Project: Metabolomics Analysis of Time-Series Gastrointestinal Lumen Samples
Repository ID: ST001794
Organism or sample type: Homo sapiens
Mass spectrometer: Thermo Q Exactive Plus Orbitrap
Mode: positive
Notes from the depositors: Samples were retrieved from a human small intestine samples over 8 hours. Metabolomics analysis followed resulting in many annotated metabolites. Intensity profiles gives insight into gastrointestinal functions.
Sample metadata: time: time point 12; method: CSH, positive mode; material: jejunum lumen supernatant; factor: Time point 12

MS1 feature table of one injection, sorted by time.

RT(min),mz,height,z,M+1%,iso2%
1.91,220.9352,3.0e5,-,-,-
1.93,512.4170,1.6e5,1,20,-
1.94,142.0044,2.7e5,-,-,-
1.94,468.3912,2.4e5,1,16,-
1.94,346.8823,1.3e5,-,-,-
1.94,214.0322,5.1e5,-,-,-
1.94,425.2679,3.3e5,1,33,-
1.95,380.3387,3.0e5,1,18,-
1.95,424.3649,2.7e5,1,29,-
1.95,320.3173,1.9e5,-,-,-
1.96,530.3499,8.1e5,1,36,-
1.96,342.3381,7.1e5,1,19,-
1.96,536.3733,4.5e5,1,37,-
1.96,336.3121,2.8e5,1,23,-
1.96,275.2592,2.3e5,-,-,-
1.96,319.2857,2.0e5,-,-,-
1.97,288.9232,5.7e5,-,-,-
1.97,502.3183,4.5e5,1,27,-
1.97,226.9522,3.5e5,-,-,-
1.97,278.8943,2.3e5,-,-,-
1.97,485.2918,1.7e5,-,-,-
1.98,666.4370,5.1e5,1,39,5
1.98,214.1511,3.2e5,-,-,-
1.98,452.3753,1.5e5,-,-,-
1.98,369.3209,1.2e5,-,-,-
1.98,351.2519,1.1e6,1,21,-
1.98,356.9108,2.1e5,-,-,-
1.99,462.3810,1.4e5,-,-,-
1.99,439.3048,1.4e5,-,-,-
2.00,135.1021,6.9e5,-,-,-
2.00,196.1810,1.7e5,-,-,-
2.00,198.1962,1.4e5,-,-,-
2.01,187.0583,1.7e5,-,-,-
2.01,196.1621,1.4e5,-,-,-
2.02,420.3124,7.3e5,1,29,-
2.02,441.2418,3.3e5,1,30,-
2.02,403.2861,2.1e5,-,-,-
2.02,448.3437,1.4e5,-,-,-
2.03,634.4105,1.3e5,1,46,-
2.04,546.3554,4.1e5,1,29,-
2.05,401.2679,4.7e5,1,26,-
2.05,214.0366,2.7e5,-,-,-
2.05,200.1928,1.4e5,-,-,-
2.07,216.9237,1.4e5,-,-,-
2.09,393.2420,3.9e5,1,25,-
2.09,482.3262,3.2e5,1,20,-
2.09,360.3641,1.6e5,-,-,-
2.09,180.1026,1.2e5,-,-,-
2.10,214.0303,3.5e5,-,-,-
2.10,214.1061,3.3e5,-,-,-
2.10,436.3438,3.0e5,-,-,-
2.10,575.2142,3.0e5,-,-,-
2.11,296.2597,2.0e5,1,29,-
2.11,445.2559,1.9e5,1,22,-
2.11,804.6564,1.7e5,1,52,-
2.12,734.5773,7.0e5,1,47,13
2.12,738.5357,5.4e5,-,-,-
2.12,507.2264,5.3e5,1,25,-
2.12,439.2383,4.8e5,1,23,-
2.12,236.1685,3.7e5,-,-,-
2.12,300.1459,2.9e5,-,-,-
2.12,214.0713,2.3e5,-,-,-
2.12,280.2647,2.1e5,-,-,-
2.12,520.3421,1.5e5,-,-,-
2.12,793.5168,1.3e5,-,-,-
2.12,198.1968,1.3e5,-,-,-
2.12,497.1973,1.2e5,-,-,-
2.12,337.2750,1.0e6,1,22,-
2.12,761.6141,3.8e5,-,-,-
2.12,245.2276,3.6e5,-,-,-
2.12,636.4259,2.9e5,1,28,-
2.12,400.3438,2.8e5,1,25,-
2.12,140.0688,1.9e5,-,-,-
2.12,733.5807,1.8e5,-,-,-
2.13,196.1599,1.4e5,-,-,-
2.13,460.2711,1.4e5,1,26,-
2.13,452.3150,1.4e5,-,-,-
2.14,379.2858,5.8e5,1,24,-
2.14,424.3438,2.6e5,1,28,-
2.14,763.5332,2.4e5,1,43,-
2.14,786.6089,2.4e5,1,61,-
2.14,287.2383,1.2e5,-,-,-
2.15,417.2419,3.4e5,1,32,-
2.17,135.1021,6.5e5,-,-,-
2.17,399.3315,1.3e5,-,-,-
2.18,409.1679,2.5e5,-,-,-
2.18,415.1848,1.8e5,-,-,-
2.18,477.1560,1.7e5,-,-,-
2.18,228.1058,1.4e5,-,-,-
2.18,545.1439,1.2e5,-,-,-
2.19,214.0810,8.6e5,-,-,-
2.19,407.2708,2.8e5,-,-,-
2.19,300.2909,2.6e5,-,-,-
2.19,341.1802,2.3e5,-,-,-
2.19,347.1972,2.3e5,-,-,-
2.19,492.3544,1.9e5,-,-,-
2.19,392.2893,1.4e5,-,-,-
2.19,403.3545,1.3e5,-,-,-
2.19,343.3333,1.3e5,-,-,-
2.19,180.1602,1.3e5,-,-,-
